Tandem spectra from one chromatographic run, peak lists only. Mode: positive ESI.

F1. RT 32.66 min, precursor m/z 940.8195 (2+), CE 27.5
226.952,100.00; 430.914,57.37; 362.927,48.12; 158.964,30.13; 498.902,22.99; 566.890,21.72
634.877,14.16; 702.864,13.22; 294.939,6.88; 770.852,6.08

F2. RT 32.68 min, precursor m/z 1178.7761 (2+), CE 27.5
430.915,100.00; 226.952,72.17; 362.927,70.41; 498.902,34.42; 566.890,29.08; 634.877,14.55
702.864,13.66; 294.939,9.75; 770.852,9.06; 838.840,7.07; 906.827,5.54

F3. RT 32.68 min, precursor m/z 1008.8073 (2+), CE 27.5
226.952,100.00; 430.915,61.96; 362.927,37.06; 158.964,32.67; 498.902,27.12; 566.890,26.32
634.877,19.25; 702.864,18.46; 770.852,12.31; 838.839,6.51; 294.939,5.99; 906.829,4.08

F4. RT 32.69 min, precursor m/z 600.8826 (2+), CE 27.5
226.952,100.00; 90.977,31.13; 158.964,30.54; 362.926,22.13; 133.086,14.88; 430.914,10.64
89.060,7.59; 177.113,6.51; 97.006,5.40

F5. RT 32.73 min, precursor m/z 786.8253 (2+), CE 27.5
242.926,100.00; 226.952,37.52; 378.901,18.64; 362.927,11.69; 174.938,9.22; 310.912,8.25
158.964,4.59; 446.890,4.50

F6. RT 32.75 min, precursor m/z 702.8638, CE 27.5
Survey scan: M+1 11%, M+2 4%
226.952,100.00; 158.964,20.01; 90.977,13.79; 362.927,7.02

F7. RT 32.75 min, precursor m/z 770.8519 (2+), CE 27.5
226.952,100.00; 362.927,26.61; 158.964,12.38; 430.915,11.53; 294.939,6.86

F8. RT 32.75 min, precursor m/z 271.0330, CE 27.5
135.003,100.00; 159.021,22.27; 97.007,11.88; 57.071,11.52; 73.029,7.97; 171.063,4.87
211.095,4.28; 69.071,4.15

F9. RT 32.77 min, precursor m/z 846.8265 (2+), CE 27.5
226.952,100.00; 242.926,56.49; 362.927,53.71; 430.914,52.98; 158.964,39.53; 378.902,20.94
498.902,20.41; 446.890,15.33; 566.891,14.88; 174.938,12.82; 294.939,11.68; 634.878,8.22
506.857,4.48; 783.427,4.47; 300.895,4.40; 234.894,4.33; 310.914,4.21; 175.979,4.21
286.373,4.10

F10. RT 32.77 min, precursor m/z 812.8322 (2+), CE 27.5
226.952,100.00; 242.926,48.46; 430.915,47.61; 362.927,43.97; 158.964,30.25; 498.903,16.19
378.901,16.15; 446.887,16.14; 174.938,13.07; 566.891,12.42; 294.939,7.32; 634.877,4.50
310.914,4.43; 855.550,4.35

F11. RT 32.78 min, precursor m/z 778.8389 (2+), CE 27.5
226.952,100.00; 242.926,51.46; 362.926,48.66; 430.915,41.24; 158.964,31.93; 174.938,15.14
378.901,12.10; 566.891,9.72; 498.904,9.23; 446.888,7.89; 294.940,7.50; 310.912,7.50
893.988,5.64; 370.879,5.36; 1251.195,4.68; 190.556,4.67; 1400.471,4.54; 1237.084,4.44
195.286,4.12; 230.802,4.04; 254.408,4.03; 688.489,4.01

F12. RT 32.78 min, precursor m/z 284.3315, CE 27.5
284.332,100.00; 89.060,8.04; 147.998,4.88; 97.006,4.85; 216.099,4.35; 97.009,3.72
95.086,3.50; 57.071,3.31; 133.086,3.12; 69.071,2.65; 265.925,2.64; 208.120,2.53
222.968,2.50; 171.058,2.47; 173.220,2.39; 97.001,2.37; 83.113,2.36; 253.189,2.34

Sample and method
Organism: Homo sapiens
Acquired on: Thermo Q Exactive Orbitrap
Run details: method: hexane phase; reversed phase C18; positive mode; material: Adipocyte spheroids; treatment: adipogenic differentiation cocktail; strain: TERT-hWA; time: day 19; extract: hexane phase
Study: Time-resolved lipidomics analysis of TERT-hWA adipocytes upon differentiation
